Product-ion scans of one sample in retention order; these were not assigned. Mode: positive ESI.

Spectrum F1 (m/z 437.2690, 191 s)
(408.0920, 504); (401.2866, 999); (370.0902, 264); (343.8766, 277); (280.9657, 294); (259.0887, 245); (247.9036, 729); (238.8839, 243); (227.0345, 262); (205.8111, 240); (194.2439, 241); (156.8675, 247); (126.0915, 867); (91.9881, 270)

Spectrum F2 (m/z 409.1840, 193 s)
(204.0851, 111); (172.1143, 470); (162.0359, 37); (148.0227, 23); (128.1404, 24); (116.1518, 37); (116.0521, 999); (89.0408, 54); (72.0782, 60); (59.9918, 215); (57.0707, 938); (55.0548, 102); (44.0506, 29); (41.0427, 80)

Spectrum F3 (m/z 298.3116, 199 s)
(298.3086, 722); (279.0151, 84); (261.0088, 99); (186.2320, 159); (186.1887, 287); (172.2036, 289); (158.1516, 687); (157.0689, 91); (143.1183, 143); (100.0779, 253); (92.9575, 75); (70.0715, 289); (55.0562, 999); (41.0412, 318)

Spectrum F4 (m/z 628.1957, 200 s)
(429.0846, 52); (371.1010, 89); (355.2036, 31); (355.0686, 999); (341.0234, 105); (324.9653, 46); (311.2911, 53); (297.0820, 66); (281.0486, 152); (266.9972, 295); (223.0580, 192); (207.0278, 69); (149.0422, 170); (73.0474, 164)

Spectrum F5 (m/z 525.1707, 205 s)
(491.1543, 40); (408.1159, 45); (370.2671, 44); (347.1791, 44); (293.8527, 98); (157.0622, 56); (133.0869, 421); (99.9647, 49); (96.0625, 40); (76.0156, 40); (69.8797, 40); (69.0133, 40); (59.0618, 999); (54.9155, 48)

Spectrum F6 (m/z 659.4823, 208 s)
(648.3632, 118); (529.2995, 224); (395.2151, 118); (333.2840, 218); (284.7168, 211); (265.1578, 170); (199.1322, 159); (177.1071, 147); (164.9539, 127); (155.0983, 182); (133.0867, 524); (111.1153, 126); (89.0599, 999); (85.1029, 123)

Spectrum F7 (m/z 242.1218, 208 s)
(202.9045, 169); (199.1584, 104); (199.0735, 407); (198.0960, 415); (178.0491, 82); (145.0246, 167); (137.8225, 84); (130.8739, 77); (109.0522, 86); (108.8549, 411); (106.0657, 999); (95.1077, 90); (84.9689, 95); (80.9485, 79)

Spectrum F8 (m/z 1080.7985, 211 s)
(1063.9294, 203); (1063.7892, 999); (975.7070, 339); (927.1409, 714); (896.5885, 296); (816.7471, 185); (474.3049, 263); (373.1888, 316); (309.1873, 474); (297.3123, 233); (177.1202, 185); (133.0876, 565); (89.0605, 929); (57.0698, 565)

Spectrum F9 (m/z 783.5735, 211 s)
(753.8559, 65); (729.9661, 66); (602.0402, 80); (565.2716, 118); (557.5334, 124); (536.9446, 69); (495.2714, 82); (413.2683, 977); (394.3170, 272); (393.2982, 999); (349.2509, 66); (197.1220, 113); (185.1119, 93); (61.0765, 76)

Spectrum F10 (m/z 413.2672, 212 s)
(413.2632, 999); (394.4744, 196); (318.0073, 123); (301.1527, 195); (274.9056, 131); (190.0445, 119); (190.0101, 388); (189.0178, 212); (182.9813, 115); (125.0476, 207); (119.0915, 134); (90.8709, 121); (82.9481, 365); (67.9723, 123)

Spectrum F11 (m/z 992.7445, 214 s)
(992.7339, 999); (976.7233, 108); (975.7589, 119); (975.6869, 267); (975.4192, 148); (603.0085, 107); (459.2777, 115); (385.3759, 107); (282.0751, 119); (265.1484, 94); (223.1473, 104); (133.0835, 300); (123.9264, 121); (45.0334, 155)

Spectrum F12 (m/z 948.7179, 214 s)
(948.7203, 999); (939.5345, 92); (931.6871, 176); (706.9451, 94); (600.0134, 56); (353.2164, 56); (251.2737, 59); (177.1133, 167); (133.0831, 217); (115.0761, 47); (89.0569, 130); (85.1038, 79); (73.0674, 95); (45.0385, 54)

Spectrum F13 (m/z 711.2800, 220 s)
(693.5043, 75); (683.2012, 37); (644.3021, 59); (643.7110, 50); (643.5555, 46); (643.4602, 42); (643.2947, 999); (492.4908, 43); (337.2728, 38); (321.3471, 98); (308.8150, 41); (269.2860, 39); (121.1031, 150); (90.0896, 139)

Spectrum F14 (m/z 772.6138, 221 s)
(772.6053, 531); (755.6202, 164); (755.5418, 215); (661.8651, 173); (504.8669, 619); (475.2534, 328); (454.3362, 144); (341.3379, 292); (302.1378, 145); (184.0760, 152); (181.1877, 370); (161.1184, 138); (133.0841, 999); (44.9818, 177)

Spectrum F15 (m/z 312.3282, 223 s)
(312.3256, 999); (285.9076, 60); (253.7925, 118); (253.0875, 61); (229.1457, 54); (212.1224, 103); (208.2133, 52); (154.1235, 65); (130.1234, 396); (116.1257, 67); (116.1026, 170); (97.0642, 69); (57.0686, 111); (55.0640, 67)

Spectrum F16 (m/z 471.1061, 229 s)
(471.1034, 355); (351.7368, 284); (328.1624, 301); (285.2104, 215); (190.0723, 178); (174.1085, 284); (172.1153, 999); (151.1165, 192); (148.1155, 430); (123.0410, 389); (116.0527, 933); (67.9339, 221); (59.9858, 220); (57.0713, 672)

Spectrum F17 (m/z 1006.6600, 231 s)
(1006.6624, 715); (915.5470, 96); (877.5125, 160); (843.5434, 107); (822.4525, 90); (821.4500, 819); (803.4572, 88); (765.3801, 999); (747.3599, 287); (709.3127, 676); (653.2650, 439); (543.2551, 217); (415.1683, 94); (163.1039, 107)

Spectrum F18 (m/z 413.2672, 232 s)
(314.2078, 234); (301.1289, 756); (286.2589, 358); (286.2224, 625); (286.1834, 999); (269.0692, 235); (263.1873, 290); (240.2559, 869); (238.2698, 438); (161.0989, 447); (146.9259, 230); (93.9353, 260); (80.9866, 236); (41.0018, 467)

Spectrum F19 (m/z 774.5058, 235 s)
(774.4959, 999); (715.5170, 83); (715.4156, 580); (613.1006, 106); (592.4482, 87); (591.4312, 165); (584.6228, 106); (576.6813, 66); (549.8435, 114); (489.2340, 89); (465.2431, 102); (203.8404, 65); (132.0703, 127); (104.1055, 164)

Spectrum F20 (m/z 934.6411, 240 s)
(934.6348, 473); (805.4869, 103); (787.4863, 116); (749.4246, 810); (731.4087, 442); (693.3619, 999); (675.3464, 278); (639.4194, 99); (637.3011, 565); (619.2916, 167); (581.2396, 149); (527.3047, 501); (471.2389, 209); (415.1744, 135)

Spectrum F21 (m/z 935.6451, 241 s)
(935.6446, 309); (750.4307, 530); (749.4186, 862); (732.4181, 311); (731.4043, 488); (694.3541, 999); (693.3453, 315); (675.3802, 297); (638.3150, 567); (637.2976, 455); (582.2268, 574); (528.2948, 408); (527.2993, 393); (471.2433, 710)

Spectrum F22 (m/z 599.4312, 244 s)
(599.4342, 999); (571.4358, 60); (528.8299, 57); (475.4587, 56); (393.8991, 56); (333.0018, 65); (226.9568, 192); (157.2061, 66); (157.1102, 87); (157.0834, 164); (133.9218, 57); (133.8986, 129); (125.9272, 154); (61.9732, 74)

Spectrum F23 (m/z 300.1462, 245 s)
(282.1328, 202); (275.2397, 83); (266.9919, 80); (202.0732, 80); (199.0884, 627); (165.1839, 109); (165.0352, 464); (147.0252, 788); (137.0070, 102); (110.0222, 481); (106.0959, 118); (106.0638, 999); (93.0851, 80); (93.0564, 80)

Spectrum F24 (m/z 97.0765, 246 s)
(97.0742, 999); (81.9305, 238); (65.9751, 222); (56.0797, 304); (56.0491, 845)

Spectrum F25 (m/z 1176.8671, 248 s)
(1115.3505, 116); (1017.6605, 360); (633.7631, 304); (614.5776, 375); (600.4291, 554); (599.5842, 109); (599.4820, 429); (599.4285, 999); (598.5699, 151); (511.9833, 147); (376.6688, 251); (268.7208, 131); (220.0241, 108); (211.2001, 120)

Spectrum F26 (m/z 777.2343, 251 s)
(717.4551, 174); (467.1064, 112); (429.0882, 290); (371.1008, 999); (356.1197, 139); (356.0674, 309); (355.0642, 185); (342.0133, 176); (341.0231, 444); (298.0766, 149); (281.0901, 165); (281.0461, 556); (223.0635, 172); (87.0415, 120)

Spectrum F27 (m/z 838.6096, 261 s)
(790.3896, 43); (780.5374, 816); (771.5928, 43); (672.0398, 47); (498.7560, 61); (485.0339, 56); (351.8986, 49); (339.2459, 60); (281.8243, 49); (259.8411, 46); (184.0715, 999); (98.1052, 46); (92.9879, 44); (66.9293, 47)

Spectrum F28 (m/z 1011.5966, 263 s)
(1011.5987, 999); (1006.4773, 8); (950.1444, 10); (946.1472, 7); (804.4679, 7); (775.9152, 13); (670.9608, 7); (620.0002, 7); (591.4335, 8); (578.9075, 9); (437.8812, 7); (320.2722, 7); (288.2821, 7); (175.2164, 160)

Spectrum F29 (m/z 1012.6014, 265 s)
(1012.5973, 999); (995.0746, 13); (959.4446, 25); (891.6730, 14); (873.5505, 13); (872.2582, 46); (477.7773, 18); (336.7009, 13); (253.0190, 13); (227.9417, 13); (168.8074, 12); (147.1241, 14); (125.8837, 14); (78.0512, 16)

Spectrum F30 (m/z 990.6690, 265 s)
(990.6691, 999); (806.4264, 102); (805.4393, 94); (749.3912, 532); (693.3260, 358); (638.2647, 72); (637.2596, 266); (619.2983, 87); (583.3273, 325); (563.1933, 81); (527.2722, 100); (471.1979, 493); (259.1709, 202); (214.1676, 67)

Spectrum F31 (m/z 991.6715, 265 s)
(991.6760, 999); (804.7974, 108); (750.3904, 125); (749.3645, 297); (694.3392, 232); (693.3134, 171); (640.4256, 183); (639.3902, 122); (638.2671, 147); (637.2705, 476); (528.2585, 104); (471.2361, 146); (471.1761, 119); (83.0527, 171)

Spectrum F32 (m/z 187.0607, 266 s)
(183.0813, 47); (150.0397, 60); (148.8224, 47); (144.0684, 192); (107.0673, 849); (107.0103, 48); (106.0665, 999); (93.0527, 185); (87.0140, 51); (86.9541, 382); (81.0862, 54); (81.0492, 100); (80.0596, 95); (79.0347, 103)

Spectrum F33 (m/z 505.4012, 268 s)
(436.0197, 63); (417.0289, 49); (410.9167, 54); (366.9446, 85); (355.1283, 49); (348.1893, 57); (334.7440, 76); (322.3886, 136); (214.9998, 63); (213.2445, 54); (153.8537, 62); (128.0094, 53); (59.0608, 999); (49.9595, 52)

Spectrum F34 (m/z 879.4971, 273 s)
(879.4958, 999); (862.5930, 79); (853.1263, 56); (611.7610, 52); (606.7837, 124); (602.5145, 281); (601.5132, 258); (576.4983, 104); (537.1741, 126); (477.9064, 50); (337.7920, 48); (318.0481, 216); (286.9770, 92); (80.9455, 56)

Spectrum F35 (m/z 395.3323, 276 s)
(395.3315, 999); (334.0710, 28); (258.8573, 29); (247.2550, 83); (214.8153, 28); (183.1131, 34); (163.1155, 33); (157.0945, 81); (93.0991, 82); (93.0678, 157); (86.0146, 28); (81.1106, 102); (81.0689, 507); (69.0721, 248)

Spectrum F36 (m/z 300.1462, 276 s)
(282.1286, 178); (266.0305, 69); (264.1277, 175); (208.0514, 174); (201.1407, 49); (169.0751, 170); (108.0868, 168); (106.1387, 79); (106.0667, 999); (97.9574, 49)

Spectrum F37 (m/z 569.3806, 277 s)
(569.3798, 999); (509.2788, 54); (448.0225, 41); (405.2186, 40); (393.4856, 33); (370.6869, 58); (293.0223, 63); (272.0183, 103); (246.0376, 42); (229.0527, 34); (227.2220, 34); (183.1761, 89); (182.9568, 34); (179.1542, 34)

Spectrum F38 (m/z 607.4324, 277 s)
(607.4276, 999); (592.2717, 189); (573.4405, 87); (504.2231, 117); (499.2311, 94); (476.6591, 96); (456.9663, 87); (446.4189, 112); (425.2920, 201); (321.1691, 290); (287.8319, 258); (181.1510, 110); (134.1711, 94); (57.0857, 106)

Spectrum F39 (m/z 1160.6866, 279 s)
(1160.6841, 999); (1106.2920, 10); (1033.3693, 9); (773.5656, 15); (728.4617, 9); (637.5681, 9); (636.5038, 10); (581.0854, 9); (521.5638, 17); (331.6604, 10); (277.8092, 20); (195.9842, 9); (155.1887, 8); (127.9240, 15)

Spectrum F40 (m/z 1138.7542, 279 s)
(1138.7483, 999); (1009.5963, 67); (954.3613, 81); (953.5413, 237); (897.4927, 71); (841.4139, 273); (785.3368, 89); (731.4113, 105); (729.2819, 294); (676.3502, 65); (517.4975, 56); (517.4442, 106); (260.1810, 61); (115.1071, 105)

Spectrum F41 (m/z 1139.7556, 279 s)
(1139.7584, 999); (1007.6125, 106); (898.4645, 128); (897.4532, 71); (844.0645, 151); (842.4069, 90); (841.3988, 178); (787.4906, 89); (786.3555, 108); (785.3653, 180); (729.3080, 166); (676.4070, 73); (675.3766, 143); (619.2859, 273)

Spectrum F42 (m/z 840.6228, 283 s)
(783.8094, 20); (783.5764, 116); (782.8181, 38); (782.5697, 999); (665.3387, 21); (601.0967, 22); (184.9517, 26); (184.1557, 32); (184.0749, 762); (122.9722, 21); (121.1091, 21); (119.0277, 28); (86.0900, 32); (62.9367, 28)

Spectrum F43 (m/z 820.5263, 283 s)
(820.5178, 999); (784.5363, 71); (761.6071, 45); (761.4487, 460); (719.4438, 52); (640.1410, 35); (637.6787, 56); (637.4695, 132); (307.2962, 38); (296.0028, 32); (258.9067, 32); (162.9469, 34); (86.0934, 165); (48.9702, 37)

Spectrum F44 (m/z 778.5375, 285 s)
(778.5389, 944); (720.4553, 137); (719.5612, 120); (719.4634, 999); (642.7620, 112); (601.8376, 90); (595.4664, 496); (573.4850, 99); (518.7213, 72); (441.2155, 103); (400.1478, 92); (147.0056, 158); (146.9774, 435); (115.1150, 222)

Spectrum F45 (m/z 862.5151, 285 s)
(862.5066, 664); (821.1727, 268); (809.0596, 187); (807.2831, 150); (804.5565, 999); (745.5390, 119); (745.4673, 284); (621.5910, 113); (607.9050, 118); (598.5684, 135); (515.8854, 175); (454.7718, 168); (406.2375, 126); (218.0943, 189)

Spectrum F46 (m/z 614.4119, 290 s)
(596.3585, 428); (553.8042, 255); (473.0038, 283); (433.8863, 299); (406.8646, 542); (388.1408, 385); (384.4025, 403); (334.9059, 405); (327.2763, 503); (326.1086, 319); (264.7057, 424); (177.1154, 999); (140.8490, 251); (45.0336, 617)

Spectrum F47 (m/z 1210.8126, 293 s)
(1193.7955, 75); (1176.7820, 85); (1175.7831, 97); (1119.7251, 101); (1063.8846, 97); (1063.6440, 324); (1007.5831, 157); (989.5727, 88); (951.5344, 75); (897.6287, 88); (839.3939, 202); (729.3880, 63); (675.3415, 59); (259.1691, 999)

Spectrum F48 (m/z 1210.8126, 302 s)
(1154.7374, 50); (1063.6261, 270); (1007.5799, 229); (989.6130, 57); (989.5513, 67); (951.5272, 73); (913.4559, 58); (841.5157, 55); (839.4032, 61); (731.3999, 73); (581.2250, 71); (456.8134, 54); (259.1728, 999); (259.1126, 81)

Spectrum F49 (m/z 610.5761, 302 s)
(610.5787, 999); (318.0503, 110); (311.2878, 320); (284.3082, 59); (284.2599, 81); (283.3242, 101); (283.2636, 956); (255.2784, 55); (255.2357, 180); (216.7819, 59); (214.2273, 46); (207.2142, 50); (127.1052, 106); (118.8409, 48)

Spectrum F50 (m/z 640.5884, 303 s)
(559.2281, 32); (466.1733, 42); (440.9393, 32); (311.3845, 34); (311.2952, 282); (309.1801, 89); (305.8036, 40); (292.7281, 35); (285.1277, 50); (284.2600, 47); (283.2640, 999); (255.2260, 116); (117.0880, 59); (89.0568, 49)

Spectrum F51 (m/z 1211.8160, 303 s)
(1175.1007, 218); (1064.7538, 231); (1041.3030, 479); (1035.1472, 273); (1008.5480, 298); (991.1797, 480); (780.7867, 206); (780.7225, 402); (732.4314, 508); (724.2852, 219); (703.1392, 252); (260.1746, 297); (259.1633, 999); (217.9480, 240)

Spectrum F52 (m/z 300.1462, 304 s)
(300.1433, 727); (289.3453, 124); (260.0856, 572); (254.0871, 227); (249.1468, 188); (249.1109, 330); (165.0381, 497); (142.1409, 142); (113.0949, 178); (106.0674, 999); (89.0612, 420); (80.0663, 169); (80.0501, 404); (60.0797, 317)

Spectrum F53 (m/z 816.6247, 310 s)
(816.6345, 199); (759.5570, 150); (758.6614, 200); (758.5635, 949); (756.6939, 71); (578.2789, 63); (470.9092, 76); (435.8983, 82); (336.9466, 82); (270.0681, 63); (256.0128, 67); (187.7938, 79); (185.0834, 67); (184.0752, 999)

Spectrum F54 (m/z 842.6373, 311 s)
(789.5652, 54); (785.5679, 127); (784.8600, 55); (784.7274, 54); (784.5803, 999); (648.5742, 51); (519.2325, 54); (293.3470, 36); (275.7654, 57); (246.0839, 41); (184.0740, 689); (182.9345, 102); (104.1031, 51); (59.0480, 90)

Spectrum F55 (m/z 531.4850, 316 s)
(531.4848, 999); (437.7366, 43); (309.2184, 40); (242.8136, 48); (233.1833, 78); (209.1457, 49); (209.1128, 105); (190.9278, 181); (128.0676, 70); (119.9262, 37); (94.0839, 37); (89.0585, 133); (86.0892, 37); (66.9388, 40)

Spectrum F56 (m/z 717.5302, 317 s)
(577.5070, 22); (576.7234, 21); (576.5067, 999); (575.5036, 243); (263.2280, 41); (239.2432, 28); (184.0710, 110); (85.1041, 22); (71.0847, 41); (57.0676, 28)

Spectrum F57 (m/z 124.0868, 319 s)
(124.0833, 999); (79.0606, 140); (66.9766, 101); (52.9580, 109); (42.0328, 682)

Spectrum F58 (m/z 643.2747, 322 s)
(607.4504, 301); (555.3109, 164); (506.4889, 149); (501.4157, 152); (483.9080, 271); (389.3727, 210); (346.0922, 187); (343.8939, 350); (308.2936, 354); (290.9218, 244); (147.8568, 166); (87.0437, 999); (58.9584, 208); (58.9412, 512)

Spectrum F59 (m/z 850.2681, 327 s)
(815.5590, 629); (734.7744, 444); (726.2855, 302); (678.0533, 162); (592.0536, 217); (474.3148, 186); (437.8329, 217); (336.9229, 331); (329.8527, 230); (329.7234, 423); (329.6754, 999); (270.9717, 522); (158.1362, 354); (117.0387, 526)

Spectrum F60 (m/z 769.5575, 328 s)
(630.2411, 55); (629.5681, 163); (628.7744, 52); (628.5417, 999); (627.6562, 71); (627.5927, 155); (627.5286, 486); (503.5558, 52); (467.2337, 61); (404.0923, 52); (348.3080, 92); (209.1798, 70); (125.0962, 86); (87.1185, 54)

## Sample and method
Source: Arabidopsis thaliana
Genotype: transgenic line 133 (introduced gene)
Method: Q-TOF positive MS/MS
Project: Metabolomics Workbench ST000320 - GNPS - Single treatment gene impact on Arabidopsis metabolites
